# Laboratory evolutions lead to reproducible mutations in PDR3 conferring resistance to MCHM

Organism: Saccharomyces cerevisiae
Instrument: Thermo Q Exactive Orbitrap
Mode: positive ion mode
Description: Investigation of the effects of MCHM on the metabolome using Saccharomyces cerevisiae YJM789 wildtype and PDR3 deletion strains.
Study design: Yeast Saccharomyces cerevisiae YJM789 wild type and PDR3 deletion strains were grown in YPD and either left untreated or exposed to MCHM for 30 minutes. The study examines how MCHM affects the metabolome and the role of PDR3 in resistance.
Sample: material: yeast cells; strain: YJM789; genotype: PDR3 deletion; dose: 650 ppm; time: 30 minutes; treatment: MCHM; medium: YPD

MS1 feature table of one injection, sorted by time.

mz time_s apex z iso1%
139.915 5 6.3e4 - -
355.282 5 6.2e4 - -
450.379 5 6.2e4 - -
116.082 6 6.0e4 - -
244.227 6 5.4e4 - -
708.512 10 1.1e6 1 46
680.481 10 8.4e5 - -
663.454 10 5.3e5 - -
421.318 11 2.5e6 - -
228.196 11 2.0e6 - -
226.180 11 1.8e6 - -
210.170 11 1.4e6 - -
296.243 11 1.0e6 - -
244.191 11 8.7e5 - -
198.186 11 2.8e5 - -
137.108 12 2.0e6 - -
415.212 12 1.8e6 1 25
437.194 12 9.4e5 - -
326.254 12 4.8e5 - -
542.354 12 4.6e5 - -
453.168 12 4.0e5 - -
498.328 12 3.2e5 - -
586.379 12 2.7e5 - -
298.186 12 2.6e5 - -
310.223 12 2.4e5 - -
454.301 12 2.1e5 - -
123.092 13 2.0e6 - -
174.113 13 1.9e6 - -
270.191 13 1.2e6 - -
240.145 13 1.1e6 - -
558.349 13 7.5e5 - -
328.233 13 7.5e5 - -
209.129 13 6.3e5 - -
282.191 13 4.6e5 - -
170.082 13 2.8e5 - -
388.254 13 2.7e6 1 17
239.149 13 2.5e6 1 9
131.534 13 2.3e6 - -
132.066 13 2.2e6 - -
277.119 13 1.9e6 - -
256.176 13 1.9e6 - -
245.096 13 1.7e6 - -
432.281 13 1.7e6 1 20
166.087 13 1.6e6 - -
261.124 13 1.5e6 - -
112.018 13 1.5e6 - -
305.158 13 1.2e6 - -
125.071 13 1.2e6 - -
110.021 13 1.2e6 - -
283.175 13 9.5e5 - -
349.184 13 9.1e5 - -
146.118 13 8.9e5 - -
132.532 13 8.8e5 - -
146.081 13 8.1e5 - -
156.066 13 8.0e5 - -
161.092 13 7.3e5 - -
205.098 13 6.1e5 - -
197.092 13 6.1e5 - -
174.076 13 6.1e5 - -
129.103 13 6.1e5 - -
90.056 13 6.0e5 - -
316.130 13 6.0e5 - -
171.186 13 5.9e5 - -
393.210 13 5.8e5 - -
229.065 13 5.7e5 - -
234.134 13 5.5e5 - -
261.145 13 5.4e5 - -
101.080 13 5.3e5 - -
372.260 13 4.6e5 - -
100.012 13 4.4e5 - -
90.508 13 3.8e5 - -
327.201 13 3.1e5 - -
289.140 13 2.8e5 - -
485.261 13 2.8e5 - -
61.049 13 2.8e5 - -
202.108 13 2.5e5 - -
564.359 13 2.5e5 - -
174.055 13 2.4e5 - -
128.071 13 2.4e5 - -
91.006 13 2.4e5 - -
130.065 13 2.4e5 - -
248.103 13 2.2e5 - -
134.045 13 1.9e5 - -
472.276 13 1.6e5 - -
141.984 13 1.3e5 - -
118.050 14 3.6e5 - -
151.097 14 1.7e5 - -
321.131 14 1.4e5 - -
546.401 15 1.4e5 - -
332.207 15 1.1e5 - -
165.066 16 2.0e5 - -
408.259 16 1.2e5 - -
190.993 16 1.1e5 - -
540.447 16 9.7e4 - -
436.254 16 8.9e4 - -
199.108 17 1.3e6 - -
188.074 17 4.0e5 - -
162.066 17 2.8e5 - -
104.071 17 2.6e5 - -
433.205 17 2.2e5 - -
389.179 17 1.7e5 - -
453.398 17 9.3e4 - -
196.108 17 1.5e6 - -
143.082 17 4.3e5 - -
137.071 17 3.5e5 - -
183.113 17 3.1e5 - -
127.087 17 2.2e5 - -
345.152 17 2.0e5 - -
477.231 17 1.8e5 - -
453.210 17 1.8e5 - -
497.236 17 1.6e5 - -
455.226 17 1.5e5 - -
383.204 17 1.3e5 - -
518.259 17 1.1e5 - -
229.166 17 9.8e4 - -
372.348 18 3.3e5 - -
425.215 18 2.6e5 - -
711.393 18 2.2e5 - -
336.117 18 1.7e5 - -
399.200 18 1.5e5 - -
152.057 18 1.4e5 - -
317.134 18 1.3e5 - -
581.257 18 1.3e5 - -
357.152 18 1.3e5 - -
439.231 18 1.3e5 - -
395.168 18 1.2e5 - -
141.066 18 1.2e5 - -
355.173 18 1.1e5 - -
65.014 18 8.7e4 - -
395.204 18 8.6e4 - -
97.077 18 8.5e4 - -
457.241 18 8.5e4 - -
173.129 19 1.2e6 - -
211.108 19 6.4e5 - -
522.598 19 5.6e5 - -
227.139 19 5.3e5 - -
242.100 19 4.8e5 - -
189.988 19 2.9e5 - -
159.113 19 2.5e5 - -
201.033 19 2.3e5 - -
471.221 19 2.2e5 - -
131.047 19 1.7e5 - -
459.221 19 1.7e5 - -
397.220 19 1.6e5 - -
269.111 19 1.4e5 - -
314.342 19 1.2e5 - -
339.117 19 1.1e5 - -
116.082 19 1.0e5 - -
144.066 20 1.7e6 - -
84.045 20 8.9e5 - -
437.194 20 7.9e5 - -
239.100 20 7.3e5 - -
125.083 20 5.7e5 - -
523.325 20 3.7e5 1 28
205.962 20 3.4e5 - -
174.014 20 2.6e5 - -
113.035 20 2.4e5 - -
258.078 20 2.2e5 - -
569.382 20 2.0e5 - -
385.184 20 1.9e5 - -
254.111 20 1.8e5 - -
341.158 20 1.7e5 - -
397.184 20 1.6e5 - -
403.194 20 1.6e5 - -
441.210 20 1.5e5 - -
336.153 20 1.5e5 - -
245.059 20 1.4e5 - -
381.189 20 1.3e5 - -
411.199 20 1.2e5 - -
172.061 20 1.1e5 - -
146.093 20 1.1e5 - -
483.257 20 1.1e5 - -
246.243 20 1.1e5 - -
157.109 20 9.8e4 - -
247.129 20 9.6e4 - -
375.346 20 9.2e4 - -
427.194 20 9.0e4 - -
427.231 20 8.7e4 - -
423.199 20 8.0e4 - -
280.137 21 1.3e6 - -
162.076 21 1.1e6 - -
368.425 21 6.7e5 1 25
170.093 21 5.0e5 - -
525.304 21 4.2e5 1 28
579.387 21 3.5e5 1 39
102.056 21 3.2e5 - -
211.069 21 1.9e5 - -
443.226 21 1.8e5 - -
120.066 21 1.8e5 - -
415.195 21 1.4e5 - -
499.252 21 1.4e5 - -
413.179 21 1.4e5 - -
188.958 21 1.3e5 - -
237.085 21 1.3e5 - -
369.189 21 1.3e5 - -
380.179 21 1.3e5 - -
190.958 21 1.2e5 - -
340.394 21 1.2e5 - -
383.168 21 1.2e5 - -
419.189 21 1.2e5 - -
